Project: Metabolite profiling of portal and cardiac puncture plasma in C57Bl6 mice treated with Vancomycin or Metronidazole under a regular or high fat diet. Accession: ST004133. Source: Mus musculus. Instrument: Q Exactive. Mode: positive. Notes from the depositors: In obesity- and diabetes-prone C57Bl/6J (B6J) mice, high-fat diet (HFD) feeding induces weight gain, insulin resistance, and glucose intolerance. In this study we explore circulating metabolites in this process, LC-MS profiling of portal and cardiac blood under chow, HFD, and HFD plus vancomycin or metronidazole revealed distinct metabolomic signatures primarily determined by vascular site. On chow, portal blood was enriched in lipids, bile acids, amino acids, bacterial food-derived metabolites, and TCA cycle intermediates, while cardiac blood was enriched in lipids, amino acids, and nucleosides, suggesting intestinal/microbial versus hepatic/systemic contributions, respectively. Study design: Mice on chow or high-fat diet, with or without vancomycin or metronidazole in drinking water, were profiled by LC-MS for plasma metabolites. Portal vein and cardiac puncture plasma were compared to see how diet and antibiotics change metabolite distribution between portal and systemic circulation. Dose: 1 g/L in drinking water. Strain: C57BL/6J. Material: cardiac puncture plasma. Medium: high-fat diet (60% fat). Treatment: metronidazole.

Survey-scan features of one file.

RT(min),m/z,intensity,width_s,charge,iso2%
9.01,102.033,3.0e5,5,-,-
9.02,650.892,8.6e5,10,1,-
9.04,127.122,9.3e5,5,-,-
9.05,102.127,2.4e6,5,-,-
9.05,650.390,1.5e6,9,1,-
9.06,202.037,2.2e5,2,-,-
9.07,156.041,1.6e6,8,1,9
9.07,273.119,9.5e5,3,1,-
9.07,90.525,1.8e5,5,-,-
9.08,374.223,2.6e5,2,-,-
9.08,330.145,1.8e5,3,-,-
9.08,191.174,1.7e5,2,-,-
9.08,160.029,1.8e5,5,-,-
9.08,258.142,2.0e5,4,-,-
9.09,84.959,1.2e6,4,-,-
9.09,294.211,7.8e5,3,1,-
9.09,491.301,3.3e5,2,-,-
9.09,145.169,2.3e5,222,-,-
9.09,606.867,2.1e5,2,-,-
9.10,114.091,2.2e5,1,-,-
9.10,121.093,1.8e5,3,-,-
9.11,160.030,1.7e5,2,-,-
9.12,276.201,2.6e6,4,1,-
9.12,81.017,3.1e5,14,-,-
9.13,628.377,5.1e5,9,2,-
9.13,100.075,2.1e5,20,-,-
9.15,159.123,2.1e6,4,1,-
9.16,672.403,1.2e6,8,2,-
9.16,141.113,4.4e5,4,1,-
9.17,278.216,4.9e5,4,1,-
9.17,454.281,1.7e5,6,-,-
9.19,243.181,3.0e5,4,2,-
9.20,229.117,5.2e5,6,1,-
9.22,112.086,3.8e5,1,-,-
9.24,174.134,6.1e5,4,-,-
9.24,217.153,1.8e5,4,1,-
9.26,110.581,2.3e5,4,-,-
9.26,138.054,2.2e5,4,-,-
9.26,396.280,1.8e5,3,1,-
9.26,162.111,2.4e6,5,-,-
9.26,140.606,1.0e6,4,-,-
9.26,241.029,3.7e5,7,-,-
9.26,312.164,2.4e5,3,-,-
9.26,140.603,2.2e5,4,-,-
9.27,84.959,5.6e5,5,-,-
9.27,468.956,3.4e5,8,-,-
9.28,694.415,8.4e5,9,-,-
9.28,279.202,7.3e5,3,1,-
9.28,95.060,3.4e5,4,-,-
9.28,277.080,1.7e5,4,-,-
9.29,197.100,1.3e6,5,1,-
9.29,694.917,5.6e5,9,2,-
9.29,259.069,1.7e5,3,-,-
9.29,114.091,1.7e5,206,-,-
9.30,349.228,2.5e6,3,1,-
9.30,176.115,1.2e6,5,1,-
9.30,130.097,4.7e5,5,1,-
9.30,371.210,3.8e5,3,-,-
9.30,158.092,2.3e5,4,-,-
9.31,102.127,2.6e6,24,-,-
9.31,245.074,3.2e5,192,-,-
9.31,111.038,6.2e5,1,-,-
9.31,122.546,4.9e5,1,-,-
9.31,102.033,3.4e5,1,-,-
9.32,287.140,9.2e5,4,1,5
9.33,189.133,3.1e5,4,1,-
9.33,175.127,3.0e5,5,-,-
9.33,469.291,2.0e5,7,3,-
9.37,110.071,4.9e5,6,-,-
9.37,148.042,3.2e5,4,-,-
9.37,239.147,2.2e5,234,-,-
9.37,240.027,1.7e5,4,-,-
9.38,116.070,5.1e5,2,-,-
9.39,84.959,4.7e5,2,-,-
9.40,483.966,2.9e5,10,-,-
9.40,717.431,1.9e5,8,1,-
9.40,167.012,2.4e6,22,-,-
9.40,178.058,1.3e6,5,1,-
9.41,115.086,6.6e5,2,-,-
9.42,716.428,5.6e5,9,2,-
9.42,116.070,2.2e6,5,1,-
9.42,483.631,4.5e5,8,-,-
9.42,84.959,4.2e5,4,-,-
9.43,212.102,6.1e5,5,1,5
9.43,155.078,2.3e5,8,-,-
9.44,89.107,1.3e6,2,-,-
9.44,163.143,4.2e5,4,1,-
9.45,145.133,2.8e5,4,1,-
9.46,89.107,1.6e6,4,1,-
9.46,72.080,1.0e6,4,-,-
9.47,130.085,6.7e5,1,-,-
9.49,118.085,1.9e6,4,-,-
9.49,84.080,3.8e5,1,-,-
9.50,221.148,2.9e5,3,1,-
9.50,116.070,1.8e6,2,-,-
9.52,128.070,2.1e5,16,-,-
9.53,102.127,2.5e6,17,-,-
9.53,129.101,1.8e6,2,1,-
9.53,131.089,2.1e6,3,1,-
9.53,125.985,2.0e6,54,-,-
